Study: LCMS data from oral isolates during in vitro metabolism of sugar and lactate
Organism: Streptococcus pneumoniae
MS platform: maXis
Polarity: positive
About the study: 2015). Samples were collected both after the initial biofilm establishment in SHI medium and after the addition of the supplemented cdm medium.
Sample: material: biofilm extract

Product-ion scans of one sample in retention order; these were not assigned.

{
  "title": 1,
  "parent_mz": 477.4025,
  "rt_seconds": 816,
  "peakList": {"477.4028": 100,"475.3163": 10,"475.3842": 9,"282.2790": 7,"439.2750": 4,"435.3264": 3,"270.9763": 3,"218.9161": 3,"135.0031": 3,"431.3759": 3,"474.3995": 2,"436.3295": 2,"283.2789": 2,"437.3361": 2}
}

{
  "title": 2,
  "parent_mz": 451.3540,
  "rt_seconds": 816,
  "peakList": {"451.3534": 100,"449.3385": 20,"449.3806": 17,"448.3894": 10,"449.2773": 6,"157.1608": 5,"226.1240": 5,"243.9391": 4,"307.1579": 4,"353.3175": 4,"360.3324": 4,"376.2967": 4,"408.3297": 4,"335.2760": 4}
}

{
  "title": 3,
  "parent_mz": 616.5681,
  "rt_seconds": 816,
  "peakList": {"616.5703": 100,"150.1273": 58,"614.4564": 43,"613.4591": 31,"199.1295": 25,"136.1136": 21,"151.1327": 19,"595.4677": 16,"164.1732": 15,"614.5599": 14,"441.2904": 13,"614.8361": 13,"136.0231": 12,"335.2068": 12}
}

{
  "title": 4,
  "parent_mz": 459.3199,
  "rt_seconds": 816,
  "peakList": {"459.3246": 100,"457.3091": 44,"417.2751": 23,"328.2323": 23,"457.3435": 22,"457.2818": 21,"417.3120": 16,"269.1913": 13,"330.3058": 13,"176.1418": 13,"182.1564": 11,"255.9360": 11,"331.2107": 11,"457.2258": 11}
}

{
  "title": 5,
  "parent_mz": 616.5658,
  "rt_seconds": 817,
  "peakList": {"616.5657": 100,"613.4595": 43,"150.1267": 41,"614.4628": 33,"614.5615": 24,"173.0763": 17,"151.1307": 17,"199.1314": 15,"441.2968": 14,"613.5494": 10,"189.1439": 9,"124.0678": 9,"260.1259": 9,"479.3437": 9}
}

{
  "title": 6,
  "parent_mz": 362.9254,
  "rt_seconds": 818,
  "peakList": {"226.9523": 100,"158.9642": 90,"206.8806": 54,"264.2766": 47,"361.2398": 46,"361.3328": 43,"266.0980": 42,"184.8927": 40,"162.0152": 39,"322.2673": 37,"229.7534": 36,"360.2639": 36,"358.9506": 35,"227.9560": 34}
}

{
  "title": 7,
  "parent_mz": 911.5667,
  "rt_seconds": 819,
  "peakList": {"494.5641": 100,"495.5706": 48,"441.2940": 25,"911.5590": 18,"442.3102": 12,"495.3550": 12,"493.3231": 10,"496.3507": 10,"491.3478": 9,"493.3691": 9,"362.9258": 8,"491.4332": 8,"630.2984": 6,"250.9133": 6}
}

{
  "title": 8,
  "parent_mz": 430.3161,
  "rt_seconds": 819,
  "peakList": {"430.3177": 100,"428.3243": 28,"226.9526": 23,"274.2760": 17,"428.4217": 14,"116.0555": 13,"323.2757": 13,"149.1323": 12,"292.9485": 11,"294.9310": 11,"427.2888": 11,"427.4123": 11,"118.0477": 10,"392.3226": 10}
}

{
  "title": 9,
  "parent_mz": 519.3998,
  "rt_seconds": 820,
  "peakList": {"519.3992": 100,"477.3318": 30,"479.3464": 17,"481.3779": 13,"517.3691": 12,"150.1263": 10,"517.4521": 10,"516.4447": 10,"481.3473": 9,"270.3173": 9,"437.3148": 8,"236.2260": 8,"478.3475": 8,"481.3022": 8}
}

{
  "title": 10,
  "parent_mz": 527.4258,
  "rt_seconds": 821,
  "peakList": {"527.4284": 100,"525.5231": 33,"525.3709": 32,"525.6157": 29,"362.3494": 28,"487.4008": 27,"524.5094": 23,"483.3612": 22,"524.6042": 22,"524.8586": 21,"441.3099": 21,"462.3397": 18,"461.3421": 17,"150.1230": 17}
}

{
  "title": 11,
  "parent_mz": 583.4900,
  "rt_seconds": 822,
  "peakList": {"583.4886": 100,"150.1264": 56,"581.4764": 21,"580.5864": 20,"320.0089": 18,"581.4278": 15,"581.5711": 12,"161.1045": 11,"159.9698": 10,"376.1532": 10,"204.1842": 10,"538.4274": 10,"543.4063": 10,"137.1159": 9}
}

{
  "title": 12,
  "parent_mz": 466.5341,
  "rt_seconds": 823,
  "peakList": {"466.5343": 100,"464.3569": 15,"463.3535": 3,"243.2856": 3,"464.4221": 3,"242.2853": 2,"397.3591": 2,"240.2662": 1,"429.3111": 1,"237.0043": 1,"442.1893": 1,"270.9749": 1,"227.1964": 1,"145.1039": 1}
}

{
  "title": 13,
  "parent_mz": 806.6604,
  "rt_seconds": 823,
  "peakList": {"441.2947": 100,"442.2964": 35,"184.0774": 21,"443.3013": 10,"803.5967": 7,"150.1265": 7,"388.3555": 7,"803.6653": 7,"804.6037": 6,"158.9621": 5,"474.9226": 5,"270.9807": 4,"792.4895": 4,"172.0061": 4}
}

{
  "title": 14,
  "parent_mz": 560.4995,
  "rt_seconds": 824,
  "peakList": {"560.5014": 100,"558.4980": 10,"558.4064": 7,"150.1284": 7,"315.0081": 4,"137.1137": 3,"425.4192": 3,"423.9222": 3,"220.1780": 3,"502.3763": 3,"136.1251": 3,"421.9127": 3,"151.1319": 3,"493.3796": 3}
}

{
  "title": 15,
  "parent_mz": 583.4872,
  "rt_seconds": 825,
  "peakList": {"583.4905": 100,"150.1284": 28,"581.4064": 15,"581.4676": 9,"136.1158": 9,"580.4272": 7,"189.1385": 7,"159.9699": 7,"243.9482": 6,"296.2986": 6,"580.3553": 6,"151.1458": 6,"173.0832": 6,"287.1595": 6}
}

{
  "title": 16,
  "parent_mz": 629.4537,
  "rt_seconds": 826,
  "peakList": {"560.5010": 100,"629.4523": 87,"627.4385": 74,"150.1276": 38,"561.5024": 34,"116.0512": 23,"151.1297": 22,"627.5732": 20,"513.4308": 18,"347.2197": 13,"626.5667": 12,"340.2094": 12,"173.0838": 12,"263.1744": 12}
}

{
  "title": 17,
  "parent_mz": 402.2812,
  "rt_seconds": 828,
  "peakList": {"402.2785": 100,"320.2038": 54,"321.2071": 48,"400.3653": 24,"167.9934": 20,"400.3014": 19,"149.0325": 15,"362.9039": 15,"112.9648": 14,"134.0985": 14,"279.2021": 14,"276.9553": 13,"267.1507": 13,"323.2074": 12}
}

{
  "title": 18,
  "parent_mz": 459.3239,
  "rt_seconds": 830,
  "peakList": {"167.9935": 100,"459.3217": 86,"457.3167": 54,"419.3286": 52,"457.3475": 39,"141.9895": 32,"149.1371": 26,"172.1106": 25,"245.1962": 25,"435.3153": 24,"133.0911": 24,"417.3157": 24,"200.1803": 23,"456.3157": 23}
}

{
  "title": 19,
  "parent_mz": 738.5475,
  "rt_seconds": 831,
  "peakList": {"738.5491": 100,"150.1285": 27,"735.5956": 10,"468.1048": 7,"467.1078": 6,"173.0796": 5,"737.0035": 5,"722.5442": 5,"736.5967": 5,"736.4911": 5,"696.5689": 3,"512.3265": 3,"306.1610": 3,"217.1147": 3}
}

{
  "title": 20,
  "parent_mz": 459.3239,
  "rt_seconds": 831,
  "peakList": {"195.0589": 100,"177.0487": 53,"167.9930": 18,"459.3180": 13,"311.2913": 9,"196.0638": 9,"443.3059": 8,"457.3093": 7,"457.3526": 6,"457.4538": 5,"312.2984": 5,"419.3292": 5,"111.0818": 4,"151.0292": 4}
}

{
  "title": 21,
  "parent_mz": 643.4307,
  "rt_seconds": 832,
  "peakList": {"150.1281": 100,"641.4597": 95,"643.4348": 93,"599.4663": 81,"641.4163": 62,"641.5349": 48,"357.2052": 47,"136.1100": 46,"360.2206": 44,"640.4442": 44,"359.2201": 43,"641.5833": 43,"641.6732": 35,"601.4442": 33}
}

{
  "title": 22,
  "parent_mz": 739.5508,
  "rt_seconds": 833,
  "peakList": {"150.1268": 100,"739.5540": 94,"737.6199": 27,"469.1019": 20,"151.1308": 20,"467.1039": 18,"136.1156": 18,"470.1047": 18,"736.4791": 17,"735.5961": 16,"737.4224": 15,"468.1112": 15,"737.1223": 15,"737.4881": 14}
}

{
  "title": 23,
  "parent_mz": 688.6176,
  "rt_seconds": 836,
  "peakList": {"688.6187": 100,"150.1277": 78,"619.5229": 56,"686.4337": 33,"685.4406": 25,"685.5439": 24,"151.1330": 23,"686.5546": 21,"620.5268": 20,"348.1552": 18,"617.5692": 18,"685.4962": 17,"588.5009": 16,"420.8956": 16}
}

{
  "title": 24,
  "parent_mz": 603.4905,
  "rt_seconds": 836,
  "peakList": {"150.1271": 100,"601.4560": 74,"603.4899": 66,"601.5245": 29,"600.4439": 21,"136.1172": 19,"543.4794": 19,"600.4814": 18,"173.0752": 16,"501.4225": 15,"600.5458": 15,"315.1548": 15,"270.9786": 14,"247.0999": 13}
}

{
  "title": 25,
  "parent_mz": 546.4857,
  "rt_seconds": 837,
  "peakList": {"546.4874": 100,"150.1280": 51,"544.4823": 33,"508.5398": 19,"136.1119": 16,"543.4729": 15,"135.1045": 13,"544.3884": 12,"480.3786": 10,"119.0889": 8,"137.1230": 8,"507.4070": 8,"123.1198": 8,"236.2297": 8}
}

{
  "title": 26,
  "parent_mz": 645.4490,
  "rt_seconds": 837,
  "peakList": {"645.4471": 100,"359.2182": 66,"150.1267": 41,"643.4340": 26,"642.4328": 16,"361.2264": 15,"273.1433": 15,"601.4709": 13,"357.2033": 12,"628.4509": 12,"441.3150": 12,"643.5728": 12,"603.5495": 12,"606.4600": 12}
}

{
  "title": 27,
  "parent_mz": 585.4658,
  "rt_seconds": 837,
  "peakList": {"150.1273": 100,"585.4698": 76,"583.4447": 13,"151.1322": 11,"136.1108": 11,"583.4952": 8,"583.6035": 8,"582.5002": 8,"315.0050": 8,"254.2819": 7,"338.2813": 7,"151.0144": 7,"542.4387": 7,"582.4232": 7}
}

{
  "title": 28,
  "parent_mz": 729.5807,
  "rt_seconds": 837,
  "peakList": {"729.5825": 100,"150.1279": 46,"727.4626": 20,"135.0058": 17,"345.2422": 13,"727.6908": 13,"725.5615": 13,"216.9210": 12,"714.4882": 12,"205.0925": 12,"726.6149": 11,"184.0683": 11,"726.5575": 11,"153.1669": 11}
}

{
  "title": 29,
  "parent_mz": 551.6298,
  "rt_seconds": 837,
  "peakList": {"551.6337": 100,"511.3838": 42,"549.4269": 38,"298.3469": 34,"549.5191": 31,"508.5368": 29,"150.1290": 24,"548.5229": 22,"513.4073": 20,"285.1663": 18,"548.4896": 17,"549.3533": 17,"151.1343": 16,"516.7969": 15}
}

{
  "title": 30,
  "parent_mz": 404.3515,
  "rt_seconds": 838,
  "peakList": {"148.1129": 100,"404.3489": 71,"283.2615": 63,"135.0033": 37,"133.0877": 33,"166.1250": 31,"364.9027": 29,"270.9823": 26,"167.1290": 21,"157.0943": 17,"132.9878": 17,"184.0779": 16,"185.1283": 16,"402.3130": 15}
}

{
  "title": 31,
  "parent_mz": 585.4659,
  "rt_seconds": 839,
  "peakList": {"585.4691": 100,"150.1268": 96,"583.4471": 43,"583.4901": 42,"582.4945": 23,"583.3873": 21,"583.4708": 18,"310.3083": 18,"323.2292": 14,"545.4676": 14,"582.4249": 14,"300.1559": 14,"284.2866": 13,"529.4512": 13}
}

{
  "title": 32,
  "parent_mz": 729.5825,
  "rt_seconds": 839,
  "peakList": {"729.5874": 100,"150.1289": 79,"727.4813": 25,"727.5780": 23,"135.0059": 22,"726.6799": 21,"462.2556": 21,"151.1308": 18,"727.5456": 18,"136.1111": 18,"172.1164": 16,"726.5801": 15,"685.4373": 15,"268.2971": 13}
}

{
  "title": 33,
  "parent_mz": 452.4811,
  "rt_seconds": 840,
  "peakList": {"452.4813": 100,"450.3513": 33,"450.4077": 26,"228.2324": 20,"256.2610": 18,"210.2262": 17,"177.1629": 13,"352.2932": 12,"403.1703": 12,"172.1107": 11,"229.2450": 11,"314.9980": 11,"124.1123": 11,"392.3231": 11}
}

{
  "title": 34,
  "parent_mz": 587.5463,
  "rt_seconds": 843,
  "peakList": {"587.5466": 100,"150.1273": 81,"585.4571": 42,"511.3727": 15,"136.1133": 14,"584.3983": 12,"546.5766": 11,"544.4616": 10,"531.3853": 10,"301.1714": 10,"584.5058": 10,"135.1090": 9,"161.1046": 9,"584.4601": 9}
}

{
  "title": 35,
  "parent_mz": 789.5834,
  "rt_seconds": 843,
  "peakList": {"789.5869": 100,"150.1292": 40,"722.5461": 21,"217.1053": 17,"151.1270": 11,"184.0737": 11,"787.5785": 11,"786.6083": 10,"749.5718": 10,"719.4816": 10,"723.5384": 9,"787.6001": 9,"747.5551": 8,"786.5334": 8}
}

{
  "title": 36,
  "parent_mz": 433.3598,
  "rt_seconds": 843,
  "peakList": {"433.3626": 100,"167.9951": 59,"431.3391": 40,"221.2275": 19,"226.9476": 18,"431.2370": 18,"106.0739": 17,"325.1606": 17,"355.3397": 17,"227.9530": 15,"184.8927": 14,"294.9343": 14,"391.3220": 13,"300.9839": 13}
}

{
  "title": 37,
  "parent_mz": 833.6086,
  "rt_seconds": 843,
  "peakList": {"833.6081": 100,"794.4641": 37,"831.6206": 32,"796.4572": 22,"150.1265": 19,"226.9468": 18,"830.6927": 15,"217.1017": 15,"652.5985": 13,"830.5770": 12,"649.6104": 11,"831.7565": 11,"140.1481": 11,"300.2937": 10}
}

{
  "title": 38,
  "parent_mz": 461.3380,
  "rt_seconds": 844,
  "peakList": {"461.3374": 100,"459.3709": 17,"459.3264": 17,"421.3473": 16,"419.3269": 15,"167.9909": 15,"420.3370": 12,"149.1200": 12,"350.1702": 12,"148.1131": 11,"267.1116": 11,"226.9511": 11,"150.1252": 11,"440.3745": 10}
}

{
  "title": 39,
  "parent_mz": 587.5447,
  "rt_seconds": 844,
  "peakList": {"587.5472": 100,"150.1272": 71,"585.4632": 56,"585.5034": 28,"584.5212": 27,"165.0995": 17,"151.1301": 16,"324.0789": 16,"584.6030": 15,"136.1146": 14,"122.0961": 14,"584.4393": 13,"137.1322": 11,"242.2196": 10}
}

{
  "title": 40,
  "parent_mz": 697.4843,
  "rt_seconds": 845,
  "peakList": {"697.4824": 100,"150.1293": 47,"469.2771": 14,"695.5058": 13,"694.6156": 11,"151.1313": 10,"629.4596": 10,"211.2054": 8,"695.4424": 8,"441.2433": 7,"630.4034": 7,"695.6090": 7,"501.2662": 6,"136.0206": 5}
}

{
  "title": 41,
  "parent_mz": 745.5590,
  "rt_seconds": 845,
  "peakList": {"745.5573": 100,"150.1278": 71,"151.1316": 22,"743.5595": 14,"743.6534": 14,"135.0067": 10,"727.6019": 8,"173.0765": 8,"742.7144": 8,"743.4708": 7,"742.4953": 7,"742.6199": 6,"414.2664": 6,"423.2914": 6}
}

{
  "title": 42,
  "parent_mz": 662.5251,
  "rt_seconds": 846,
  "peakList": {"150.1278": 100,"662.5331": 77,"541.4595": 65,"660.4184": 52,"660.6359": 35,"660.4774": 35,"648.6283": 34,"659.5102": 34,"331.2248": 29,"659.5714": 29,"359.2170": 28,"602.4807": 28,"366.2594": 28,"542.4585": 26}
}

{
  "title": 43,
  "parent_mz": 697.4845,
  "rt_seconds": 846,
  "peakList": {"697.4911": 100,"150.1284": 52,"469.2709": 24,"694.6234": 15,"695.6367": 15,"695.5210": 13,"211.2162": 12,"164.1401": 11,"695.6016": 11,"441.2471": 11,"151.1292": 10,"365.2412": 10,"189.1324": 9,"492.9577": 9}
}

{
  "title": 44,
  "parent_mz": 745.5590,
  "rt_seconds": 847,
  "peakList": {"150.1289": 100,"745.5588": 83,"743.6537": 25,"743.5508": 14,"173.0826": 11,"742.6448": 11,"687.5195": 9,"151.1328": 9,"172.1203": 9,"217.1044": 8,"135.0070": 8,"742.5118": 8,"360.1472": 7,"627.5590": 7}
}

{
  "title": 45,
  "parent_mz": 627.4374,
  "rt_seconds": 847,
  "peakList": {"627.4382": 100,"150.1271": 86,"625.4260": 41,"136.1136": 30,"151.1305": 20,"339.1919": 15,"324.2067": 15,"325.1786": 14,"359.2121": 13,"341.2106": 13,"345.2092": 13,"226.9537": 12,"624.4536": 12,"343.2249": 12}
}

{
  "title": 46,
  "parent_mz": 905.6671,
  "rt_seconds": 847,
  "peakList": {"905.6696": 100,"150.1298": 29,"902.6972": 27,"903.6611": 26,"465.3661": 23,"836.6545": 23,"625.4418": 18,"903.7075": 17,"151.1345": 17,"654.6144": 17,"257.1847": 15,"594.4399": 15,"314.2157": 15,"459.3056": 15}
}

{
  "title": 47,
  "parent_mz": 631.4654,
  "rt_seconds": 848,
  "peakList": {"150.1275": 100,"629.4509": 91,"631.4651": 66,"151.1317": 19,"629.5659": 19,"628.4386": 17,"628.5627": 16,"629.5332": 13,"340.1972": 12,"591.4184": 11,"311.2977": 10,"173.0806": 9,"345.2002": 9,"345.2253": 8}
}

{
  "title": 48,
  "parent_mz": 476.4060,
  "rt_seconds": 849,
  "peakList": {"476.4083": 100,"270.9778": 46,"135.0031": 33,"474.4085": 29,"433.3491": 22,"162.0482": 17,"473.3409": 16,"187.1429": 15,"242.2724": 14,"252.1317": 14,"435.3496": 13,"171.1198": 13,"433.3162": 13,"341.0103": 12}
}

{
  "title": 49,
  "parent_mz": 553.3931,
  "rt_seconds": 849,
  "peakList": {"550.6266": 100,"553.3927": 83,"551.6299": 53,"550.5421": 36,"310.3108": 20,"551.5347": 18,"551.4432": 16,"551.3536": 15,"551.3936": 14,"513.4081": 14,"509.3767": 13,"298.3506": 12,"150.1288": 11,"511.4050": 11}
}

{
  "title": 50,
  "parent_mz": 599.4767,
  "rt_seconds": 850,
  "peakList": {"599.4800": 100,"150.1274": 65,"597.4639": 53,"596.5202": 25,"136.1105": 12,"596.4518": 11,"284.2932": 11,"310.3152": 11,"151.1333": 11,"556.4153": 10,"560.3890": 9,"152.1317": 9,"325.2082": 9,"451.4188": 9}
}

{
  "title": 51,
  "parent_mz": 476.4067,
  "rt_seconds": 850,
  "peakList": {"476.4101": 100,"474.4057": 36,"433.3482": 33,"310.3094": 22,"270.9765": 21,"474.3445": 16,"458.3758": 15,"434.3456": 14,"435.3450": 12,"249.2673": 11,"411.3590": 10,"253.2072": 10,"349.1843": 9,"227.1664": 9}
}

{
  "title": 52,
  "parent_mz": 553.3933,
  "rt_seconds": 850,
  "peakList": {"550.6260": 100,"551.6313": 85,"553.3983": 67,"550.5345": 53,"551.5339": 41,"551.4253": 38,"551.3609": 23,"150.1263": 21,"513.4124": 20,"550.4379": 15,"510.3839": 15,"514.4084": 15,"511.3940": 15,"126.0397": 13}
}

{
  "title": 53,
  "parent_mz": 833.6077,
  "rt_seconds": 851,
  "peakList": {"833.6099": 100,"172.1161": 34,"150.1253": 18,"794.4610": 18,"795.4610": 14,"831.6433": 13,"796.4639": 11,"829.5932": 11,"217.1035": 10,"151.1293": 10,"173.1200": 9,"830.6957": 8,"270.9829": 8,"830.6026": 7}
}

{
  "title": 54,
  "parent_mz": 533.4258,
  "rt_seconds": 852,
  "peakList": {"150.1274": 100,"531.4673": 90,"531.5173": 85,"530.4703": 71,"463.3600": 53,"491.3291": 53,"531.4255": 51,"398.3614": 49,"136.1109": 45,"492.3857": 44,"531.4103": 44,"495.2427": 41,"530.5334": 39,"495.3414": 37}
}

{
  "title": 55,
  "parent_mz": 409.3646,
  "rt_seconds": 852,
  "peakList": {"409.3650": 100,"135.0050": 7,"407.3353": 6,"270.9783": 5,"264.1992": 4,"270.2339": 4,"96.0885": 4,"354.3694": 4,"105.0700": 4,"145.0941": 4,"254.1901": 4,"222.0159": 3,"339.0838": 3,"407.2726": 3}
}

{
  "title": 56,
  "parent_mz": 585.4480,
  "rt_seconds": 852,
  "peakList": {"585.4492": 100,"150.1273": 44,"583.4376": 15,"583.4449": 15,"583.4928": 9,"151.1319": 8,"529.3885": 6,"134.9990": 6,"582.4723": 5,"136.1116": 5,"582.4315": 5,"567.4166": 4,"207.1328": 4,"511.3725": 4}
}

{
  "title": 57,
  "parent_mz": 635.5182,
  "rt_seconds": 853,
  "peakList": {"632.5605": 100,"633.5626": 75,"150.1281": 42,"633.4708": 41,"632.4694": 23,"635.5217": 22,"595.4507": 12,"189.1393": 11,"323.2550": 10,"599.4731": 9,"346.2151": 9,"347.2238": 9,"593.4276": 9,"597.4598": 8}
}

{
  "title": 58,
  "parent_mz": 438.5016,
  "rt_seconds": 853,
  "peakList": {"438.5018": 100,"436.3775": 13,"242.2851": 13,"401.0360": 13,"436.2858": 12,"159.1128": 10,"225.0837": 9,"308.1458": 9,"418.3314": 9,"199.1118": 9,"244.0789": 9,"150.1305": 8,"175.0368": 8,"183.1193": 8}
}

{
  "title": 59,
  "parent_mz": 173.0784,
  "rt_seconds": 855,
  "peakList": {"173.0796": 100,"146.1052": 7,"103.9531": 5,"135.1032": 4,"157.0910": 4}
}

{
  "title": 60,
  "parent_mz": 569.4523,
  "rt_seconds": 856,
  "peakList": {"569.4528": 100,"150.1297": 18,"567.3723": 10,"567.4445": 9,"566.5560": 7,"264.2608": 7,"528.4288": 7,"567.5685": 6,"503.4570": 5,"137.1162": 5,"201.0769": 4,"183.0009": 4,"485.3939": 4,"113.9996": 4}
}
